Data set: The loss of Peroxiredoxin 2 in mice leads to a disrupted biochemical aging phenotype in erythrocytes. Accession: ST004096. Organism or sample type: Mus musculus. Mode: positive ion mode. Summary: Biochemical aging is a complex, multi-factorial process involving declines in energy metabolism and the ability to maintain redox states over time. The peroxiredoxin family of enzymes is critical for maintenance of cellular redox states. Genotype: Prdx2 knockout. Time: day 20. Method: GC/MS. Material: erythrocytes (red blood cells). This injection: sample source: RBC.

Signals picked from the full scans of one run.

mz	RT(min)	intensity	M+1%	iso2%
174.1	6.49	2.7e5	-	-
146.4	6.49	8.7e4	-	-
206.2	6.49	7.0e4	-	-
72.4	6.50	1.8e5	-	-
96.1	6.51	8.5e4	-	-
188.2	6.51	6.9e4	-	-
282.1	6.53	9.8e4	24	13
118.2	6.53	6.0e4	-	-
192.2	6.53	8.1e4	-	-
129.0	6.56	5.8e4	-	-
76.1	6.58	1.0e5	-	-
191.2	6.58	8.2e4	-	-
192.1	6.58	7.6e4	-	-
78.2	6.58	6.0e4	-	-
146.7	6.58	2.0e5	-	-
96.4	6.59	6.4e4	-	-
146.2	6.60	8.3e4	-	-
206.2	6.61	1.0e5	-	-
71.7	6.61	7.2e4	-	-
131.1	6.62	5.9e4	-	-
209.4	6.63	7.7e4	-	-
132.9	6.63	7.4e4	-	-
466.2	6.63	8.4e4	33	-
281.0	6.64	1.3e5	-	-
193.2	6.65	7.0e4	-	-
145.7	6.65	5.8e4	-	-
76.6	6.66	8.9e4	-	-
189.2	6.66	8.7e4	-	-
189.6	6.66	6.2e4	-	-
68.9	6.67	6.7e4	-	-
96.2	6.68	7.3e4	-	-
281.2	6.68	1.1e5	-	-
282.1	6.68	6.4e4	-	-
206.7	6.69	1.7e5	-	-
146.3	6.69	1.4e5	-	-
193.2	6.69	7.6e4	-	-
206.0	6.72	7.4e4	-	-
69.0	6.73	1.2e5	-	-
205.1	6.73	6.7e4	-	-
281.2	6.74	1.4e5	-	-
297.2	6.74	1.1e5	-	-
211.1	6.74	1.0e5	-	-
71.0	6.74	8.3e4	-	-
224.7	6.74	6.5e4	-	-
282.1	6.74	5.9e4	-	-
210.1	6.74	5.8e4	-	-
70.1	6.75	1.8e5	-	-
191.1	6.75	1.3e5	-	-
410.3	6.75	1.1e5	27	-
205.6	6.75	1.1e5	-	-
143.8	6.75	1.1e5	-	-
221.3	6.75	1.1e5	-	-
279.3	6.75	1.0e5	-	-
117.1	6.75	8.1e4	-	-
151.0	6.75	7.7e4	-	-
283.1	6.75	7.2e4	-	-
322.2	6.75	6.4e4	-	-
225.1	6.75	1.1e5	27	24
299.3	6.75	1.1e5	-	-
282.8	6.75	8.4e4	-	-
116.1	6.75	8.2e4	-	-
206.1	6.75	1.2e5	-	-
149.1	6.75	7.5e4	18	-
280.4	6.76	8.1e4	-	-
209.1	6.76	1.8e5	-	-
168.3	6.76	9.5e4	-	-
205.0	6.76	7.7e4	-	-
100.1	6.76	7.0e4	-	-
299.1	6.77	1.6e5	32	-
193.1	6.77	8.3e4	-	-
71.3	6.77	6.6e4	-	-
301.2	6.77	6.3e4	-	-
249.1	6.77	5.9e4	-	-
186.2	6.77	2.1e5	23	-
185.3	6.77	9.9e4	-	-
146.3	6.77	9.2e4	-	-
59.1	6.77	7.4e4	-	-
168.0	6.77	6.6e4	-	-
144.1	6.78	2.0e5	17	-
185.9	6.78	1.9e5	-	-
70.1	6.78	1.9e5	-	-
160.1	6.78	1.0e5	-	-
56.1	6.78	9.3e4	-	-
76.0	6.78	7.2e4	-	-
190.6	6.78	5.8e4	-	-
133.1	6.79	7.2e4	-	-
145.9	6.81	6.7e4	-	-
86.2	6.82	1.2e5	-	-
71.8	6.82	9.6e4	-	-
146.4	6.84	8.4e4	-	-
148.2	6.85	7.2e4	-	-
191.1	6.86	1.1e5	-	-
76.0	6.86	7.2e4	-	-
192.2	6.86	1.0e5	-	-
221.3	6.86	9.6e4	-	-
193.1	6.87	8.9e4	-	-
144.1	6.88	1.5e5	-	-
76.6	6.88	1.4e5	-	-
149.2	6.89	6.7e4	-	-
216.3	6.90	1.0e5	-	-
100.1	6.90	2.4e5	-	-
72.2	6.90	2.0e5	-	-
188.2	6.90	1.8e5	-	-
133.0	6.90	1.6e5	-	-
278.2	6.90	1.2e5	-	-
202.4	6.90	1.0e5	-	-
117.1	6.90	1.0e5	-	-
96.1	6.90	8.8e4	-	-
116.2	6.90	8.7e4	-	-
306.2	6.90	7.9e4	-	-
279.2	6.90	7.8e4	-	-
66.1	6.90	6.1e4	-	-
217.1	6.90	2.1e5	-	-
189.1	6.90	1.1e5	-	-
114.0	6.90	9.6e4	-	-
131.5	6.90	9.3e4	-	-
132.2	6.90	8.6e4	-	-
190.3	6.90	7.9e4	-	-
115.2	6.90	6.2e4	-	-
255.2	6.91	2.2e5	-	-
59.1	6.91	1.9e5	-	-
257.2	6.91	1.7e5	-	-
182.2	6.91	1.3e5	-	-
98.1	6.91	1.2e5	-	-
258.2	6.91	9.1e4	-	-
70.1	6.91	8.1e4	-	-
71.1	6.91	7.2e4	-	-
131.1	6.91	6.8e4	-	-
167.2	6.91	6.5e4	-	-
213.2	6.91	6.4e4	-	-
84.0	6.91	6.3e4	-	-
238.7	6.91	8.2e4	-	-
58.1	6.91	7.0e4	-	-
114.9	6.91	6.6e4	-	-
208.5	6.92	7.6e4	-	-
170.1	6.92	7.2e4	-	-
146.2	6.92	6.7e4	-	-
193.1	6.92	8.3e4	-	-
145.1	6.94	5.9e4	-	-
221.2	6.95	1.3e5	-	-
299.2	6.95	7.5e4	-	-
191.1	6.96	7.5e4	-	-
133.1	6.98	7.4e4	-	-
96.3	6.99	8.1e4	-	-
193.1	7.00	6.8e4	-	-
146.2	7.01	7.9e4	-	-
133.1	7.02	7.2e4	-	-
146.6	7.02	1.1e5	-	-
131.1	7.03	8.6e4	-	-
115.1	7.03	8.0e4	-	-
172.2	7.03	2.4e5	18	-
117.2	7.03	1.1e5	-	-
98.1	7.03	1.0e5	-	-
100.0	7.03	9.0e4	-	-
116.2	7.03	7.0e4	-	-
78.0	7.03	6.4e4	-	-
58.1	7.03	1.5e5	-	-
59.1	7.03	9.5e4	-	-
126.2	7.04	9.4e4	-	-
190.8	7.04	6.7e4	-	-
76.0	7.04	7.8e4	-	-
95.9	7.05	7.5e4	-	-
191.2	7.05	6.8e4	-	-
66.1	7.05	8.3e4	-	-
69.0	7.08	1.0e5	-	-
99.1	7.08	9.6e4	-	-
71.1	7.08	7.2e4	-	-
78.1	7.08	6.0e4	-	-
120.1	7.08	6.0e4	-	-
281.2	7.09	1.2e5	-	-
96.1	7.09	2.0e5	14	12
56.1	7.09	1.6e5	-	-
113.2	7.09	8.2e4	-	-
111.2	7.09	7.5e4	-	-
133.1	7.10	1.1e5	-	-
69.3	7.10	9.9e4	-	-
296.4	7.10	7.6e4	-	-
101.2	7.10	1.1e5	-	-
292.3	7.10	9.4e4	-	-
55.1	7.10	7.1e4	-	-
131.2	7.10	6.6e4	-	-
299.2	7.10	5.9e4	-	-
291.3	7.10	1.4e5	-	-
220.3	7.10	1.3e5	-	-
221.3	7.10	9.5e4	-	-
116.2	7.10	8.6e4	-	-
57.1	7.10	8.5e4	-	-
203.2	7.10	7.7e4	-	-
132.0	7.10	7.2e4	-	-
149.0	7.11	7.0e4	-	-
206.6	7.14	1.1e5	-	-
66.1	7.14	7.6e4	-	-
133.0	7.16	8.5e4	-	-
188.2	7.16	6.0e4	-	-
209.1	7.17	9.5e4	19	-
299.2	7.17	6.2e4	32	18
149.2	7.18	5.9e4	-	-
146.4	7.19	1.2e5	-	-
96.1	7.20	1.0e5	-	-
191.1	7.20	7.0e4	-	-
